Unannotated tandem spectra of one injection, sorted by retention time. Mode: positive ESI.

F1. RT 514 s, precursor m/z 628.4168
# Big peaks (over 40%)
153.087	293.169	298.165	305.177	314.276	366.267	486.337	486.881	537.234	625.931

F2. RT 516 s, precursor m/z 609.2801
# Big peaks (over 40%)
606.394	606.894	607.396
# Mid-size peaks (10 to 40%)
374.890	460.264	487.242	531.226	531.254	550.258	551.250

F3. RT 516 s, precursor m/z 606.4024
# Big peaks (over 40%)
606.399
# Mid-size peaks (10 to 40%)
591.268	603.395	604.413
# Small peaks (up to 10%)
213.127	375.217	502.780	591.239	595.896	603.435

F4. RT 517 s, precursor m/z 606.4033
# Big peaks (over 40%)
606.396
# Small peaks (up to 10%)
133.088	158.961	263.124	437.234	531.243	595.910	603.407	603.911	604.417

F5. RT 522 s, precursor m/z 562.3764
# Big peaks (over 40%)
562.368
# Mid-size peaks (10 to 40%)
158.963	220.941	263.120	288.920	362.951	430.912	551.880	559.386	559.406

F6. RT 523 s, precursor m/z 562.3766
# Big peaks (over 40%)
562.369
# Mid-size peaks (10 to 40%)
559.406
# Small peaks (up to 10%)
156.982	247.125	288.929	400.727	430.916	553.377	559.896	560.401

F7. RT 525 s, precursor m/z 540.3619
# Big peaks (over 40%)
540.355
# Mid-size peaks (10 to 40%)
135.100	201.146	224.115
# Small peaks (up to 10%)
199.130	304.227	375.182	504.307	521.357	524.320

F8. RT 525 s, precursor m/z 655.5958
# Big peaks (over 40%)
339.286
# Mid-size peaks (10 to 40%)
340.289	596.274
# Small peaks (up to 10%)
226.973	243.950	281.113	324.247	341.299	487.321	601.954

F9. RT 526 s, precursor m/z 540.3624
# Big peaks (over 40%)
210.113	243.170	254.148	304.231	313.884	417.250	529.347	537.611	537.871	538.848

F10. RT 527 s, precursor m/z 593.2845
# Big peaks (over 40%)
593.276
# Mid-size peaks (10 to 40%)
461.230	533.251	534.257	591.252
# Small peaks (up to 10%)
431.189	447.222	488.239	505.227	590.025

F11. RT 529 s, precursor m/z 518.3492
# Big peaks (over 40%)
167.100	269.132	304.901	325.154	515.327	515.357	515.392	515.859	516.352	516.395

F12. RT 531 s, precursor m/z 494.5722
# Big peaks (over 40%)
177.109	226.951	271.324	272.956	288.929	348.361	358.019	358.153	451.222	492.372

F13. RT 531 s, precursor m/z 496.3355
# Big peaks (over 40%)
226.950	494.563
# Mid-size peaks (10 to 40%)
133.088	216.183	308.110	362.918	373.209	393.149	430.907	449.213

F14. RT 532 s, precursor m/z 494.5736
# Big peaks (over 40%)
494.566
# Mid-size peaks (10 to 40%)
188.103	210.117	222.915	226.955	263.162	288.919	301.222	373.226	453.186

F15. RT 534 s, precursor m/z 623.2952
# Big peaks (over 40%)
485.236	531.232	532.239	550.252	551.263	552.277	553.288	559.238	577.234	605.274

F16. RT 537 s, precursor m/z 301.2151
# Big peaks (over 40%)
258.251
# Mid-size peaks (10 to 40%)
95.084	97.103	104.077	173.159	239.239	240.240	251.174	257.245	276.267

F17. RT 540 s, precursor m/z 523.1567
# Big peaks (over 40%)
301.176	521.151
# Mid-size peaks (10 to 40%)
302.180	319.183
# Small peaks (up to 10%)
243.135	307.023	320.192	361.193	362.201	437.183

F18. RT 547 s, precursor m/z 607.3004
# Big peaks (over 40%)
461.230	533.252	534.259	535.269
# Mid-size peaks (10 to 40%)
434.242	447.214	459.222	473.234	536.269	537.270

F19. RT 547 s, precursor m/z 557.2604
# Big peaks (over 40%)
557.252
# Mid-size peaks (10 to 40%)
201.081	288.914	516.216
# Small peaks (up to 10%)
166.951	319.160	327.225	386.250	534.435	555.383

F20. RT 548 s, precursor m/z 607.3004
# Big peaks (over 40%)
533.251	534.254	535.268
# Mid-size peaks (10 to 40%)
327.226	460.219	461.229	462.235	489.258	536.274
# Small peaks (up to 10%)
519.236

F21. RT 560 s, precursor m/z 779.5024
# Big peaks (over 40%)
226.949	373.112	425.223	469.270	470.275	541.294	598.362	652.413	693.408	761.472

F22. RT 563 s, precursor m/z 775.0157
# Big peaks (over 40%)
469.280	611.373	653.399	654.395	693.417	694.420	733.450	734.449
# Mid-size peaks (10 to 40%)
226.953	541.292

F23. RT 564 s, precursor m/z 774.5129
# Big peaks (over 40%)
693.417	774.504
# Mid-size peaks (10 to 40%)
362.924	392.088	469.277	634.884	653.384	733.452	761.469	763.498

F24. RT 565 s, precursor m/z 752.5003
# Big peaks (over 40%)
226.951	320.873	393.282	394.294	526.349	708.830	711.380	722.467	749.496	750.512

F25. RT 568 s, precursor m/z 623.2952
# Big peaks (over 40%)
550.254
# Mid-size peaks (10 to 40%)
435.224	450.252	463.212	477.228	536.237	551.262	595.244	620.256	621.430

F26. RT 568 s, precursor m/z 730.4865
# Big peaks (over 40%)
730.477
# Mid-size peaks (10 to 40%)
728.503
# Small peaks (up to 10%)
179.105	226.944	302.210	315.230	415.198	437.131	485.209	539.425

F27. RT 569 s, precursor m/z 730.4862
# Big peaks (over 40%)
727.995	728.501
# Mid-size peaks (10 to 40%)
177.118	221.157	226.944	335.256	369.212	369.246	417.257	523.386

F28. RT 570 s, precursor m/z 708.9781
# Big peaks (over 40%)
226.946	301.211	347.167	353.244	367.062	385.238	541.373	705.977	706.491	706.972

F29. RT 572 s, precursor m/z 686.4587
# Big peaks (over 40%)
134.103	144.919	158.964	251.080	252.049	314.181	397.260	514.888	620.401	684.472

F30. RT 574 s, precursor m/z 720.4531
# Big peaks (over 40%)
686.445	686.947	687.447
# Mid-size peaks (10 to 40%)
226.946	363.251	654.950	687.951	688.447	697.441
# Small peaks (up to 10%)
393.319

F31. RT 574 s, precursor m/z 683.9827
# Big peaks (over 40%)
199.133	202.115	226.945	397.240	442.270	515.339	582.844	617.795	635.743	649.238

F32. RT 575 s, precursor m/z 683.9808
# Big peaks (over 40%)
144.070	253.166	254.136	289.209	313.201	353.305	439.233	572.835	599.349	676.979

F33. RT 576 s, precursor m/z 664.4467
# Big peaks (over 40%)
661.962
# Mid-size peaks (10 to 40%)
144.075	259.920	369.288	380.273	474.415	640.872	660.458	661.438	662.453

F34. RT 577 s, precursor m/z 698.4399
# Big peaks (over 40%)
664.437	664.934
# Mid-size peaks (10 to 40%)
362.922	566.871	665.443
# Small peaks (up to 10%)
326.189	338.280	430.913	629.400	666.451

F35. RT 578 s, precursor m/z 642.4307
# Big peaks (over 40%)
642.422
# Small peaks (up to 10%)
109.075	158.968	226.948	243.145	277.182	331.183	437.174	639.950	640.447

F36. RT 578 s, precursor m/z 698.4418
# Big peaks (over 40%)
664.432	664.933
# Mid-size peaks (10 to 40%)
226.948	279.193	424.888	430.911	566.889	665.436
# Small peaks (up to 10%)
391.166	696.658

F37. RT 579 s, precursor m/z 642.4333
# Big peaks (over 40%)
265.162	631.925	639.949	640.446
# Mid-size peaks (10 to 40%)
174.126	276.152	289.174	305.158	539.563	639.347

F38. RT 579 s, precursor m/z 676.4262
# Big peaks (over 40%)
642.420	642.924
# Mid-size peaks (10 to 40%)
226.947	315.222	643.425	644.429	672.898
# Small peaks (up to 10%)
483.395	642.050	642.247

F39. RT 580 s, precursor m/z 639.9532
# Big peaks (over 40%)
144.077	177.112	226.950	277.158	334.039	385.374	433.922	499.922	591.253	637.350

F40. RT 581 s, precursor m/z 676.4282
# Big peaks (over 40%)
642.421	642.923
# Mid-size peaks (10 to 40%)
643.420	643.926	644.436
# Small peaks (up to 10%)
226.949	541.831	641.677	643.825	672.924

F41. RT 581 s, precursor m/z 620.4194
# Big peaks (over 40%)
177.115	188.098	287.178	353.713	365.320	576.403	589.348	617.420	618.435
# Mid-size peaks (10 to 40%)
223.138

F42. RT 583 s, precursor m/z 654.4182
# Big peaks (over 40%)
620.409	620.913
# Mid-size peaks (10 to 40%)
226.950	566.293	621.416	621.916	635.295
# Small peaks (up to 10%)
276.146	303.180	422.261

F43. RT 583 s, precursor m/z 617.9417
# Big peaks (over 40%)
136.104	182.111	215.119	260.171	278.904	316.177	398.292	604.486	609.417	609.927

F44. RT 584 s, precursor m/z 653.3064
# Big peaks (over 40%)
620.913	653.299
# Mid-size peaks (10 to 40%)
407.227	503.238	504.241	551.268	575.263	620.409	621.418	635.281

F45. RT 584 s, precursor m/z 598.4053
# Big peaks (over 40%)
598.397
# Small peaks (up to 10%)
151.106	184.894	226.951	283.175	326.747	362.936	464.888	595.909	596.417

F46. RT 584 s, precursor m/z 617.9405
# Big peaks (over 40%)
144.080	146.122	158.959	167.104	289.145	336.259	450.268	614.402	617.932
# Mid-size peaks (10 to 40%)
483.287

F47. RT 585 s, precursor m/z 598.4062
# Big peaks (over 40%)
188.097	595.918	596.419
# Mid-size peaks (10 to 40%)
144.075	160.972	253.298	276.161	298.165	351.202	458.284

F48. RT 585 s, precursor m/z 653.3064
# Big peaks (over 40%)
521.281	566.284	620.411	620.910
# Mid-size peaks (10 to 40%)
226.949	422.236	504.254	522.297	549.280	621.902

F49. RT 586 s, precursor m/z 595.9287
# Big peaks (over 40%)
133.086	158.971	166.101	481.874	520.389	562.044	586.593	587.395	587.900	593.437

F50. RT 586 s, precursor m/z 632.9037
# Big peaks (over 40%)
598.396	598.897	599.400
# Mid-size peaks (10 to 40%)
158.961	226.948	430.913	566.903
# Small peaks (up to 10%)
486.938	563.328	598.243

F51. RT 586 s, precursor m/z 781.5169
# Big peaks (over 40%)
602.533	781.507
# Mid-size peaks (10 to 40%)
282.280	469.280	584.528	603.537	604.551	693.416	778.574	779.565

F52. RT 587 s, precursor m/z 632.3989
# Big peaks (over 40%)
598.397	598.895
# Mid-size peaks (10 to 40%)
226.949	278.107	362.924	430.910	599.161	599.401	599.905	609.407

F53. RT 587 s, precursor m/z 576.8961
# Big peaks (over 40%)
565.408	573.410	573.788	573.901
# Mid-size peaks (10 to 40%)
155.184	177.107	221.139	250.135	358.784	574.383

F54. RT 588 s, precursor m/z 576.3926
# Big peaks (over 40%)
576.384
# Small peaks (up to 10%)
188.117	288.938	293.210	341.343	439.744	565.389	565.897	573.904	574.407

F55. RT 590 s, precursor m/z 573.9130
# Big peaks (over 40%)
134.980	233.116	255.069	341.343	421.271	546.385	554.313	565.887	566.404	572.301

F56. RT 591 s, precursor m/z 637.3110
# Big peaks (over 40%)
559.269	637.303
# Mid-size peaks (10 to 40%)
226.952	362.927	503.232	554.883	560.269	587.260	588.272	619.286

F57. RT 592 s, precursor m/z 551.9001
# Big peaks (over 40%)
232.124	254.141	265.167	387.784	502.462	543.378	544.382	549.513	550.347	551.893

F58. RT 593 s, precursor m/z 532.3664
# Big peaks (over 40%)
158.956	177.108	195.098	200.954	214.008	265.154	275.101	373.715	529.874	530.378

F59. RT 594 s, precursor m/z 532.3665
# Big peaks (over 40%)
276.154	395.225	406.745	495.948	521.358
# Mid-size peaks (10 to 40%)
253.286	265.174	529.363	529.886	530.365

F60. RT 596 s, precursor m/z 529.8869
# Big peaks (over 40%)
177.113	329.239	358.266	395.723	521.374	521.860	527.136
# Mid-size peaks (10 to 40%)
496.813	514.703	527.323

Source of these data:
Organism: Cyanobacteria
Acquired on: maXis
Preparation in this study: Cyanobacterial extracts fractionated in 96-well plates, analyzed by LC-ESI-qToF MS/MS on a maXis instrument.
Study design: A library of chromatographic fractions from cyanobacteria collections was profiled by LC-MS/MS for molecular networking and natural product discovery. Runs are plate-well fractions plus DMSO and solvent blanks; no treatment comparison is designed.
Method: LC-ESI-qToF MS/MS, maXis
Study: Cyanobacteria
MassIVE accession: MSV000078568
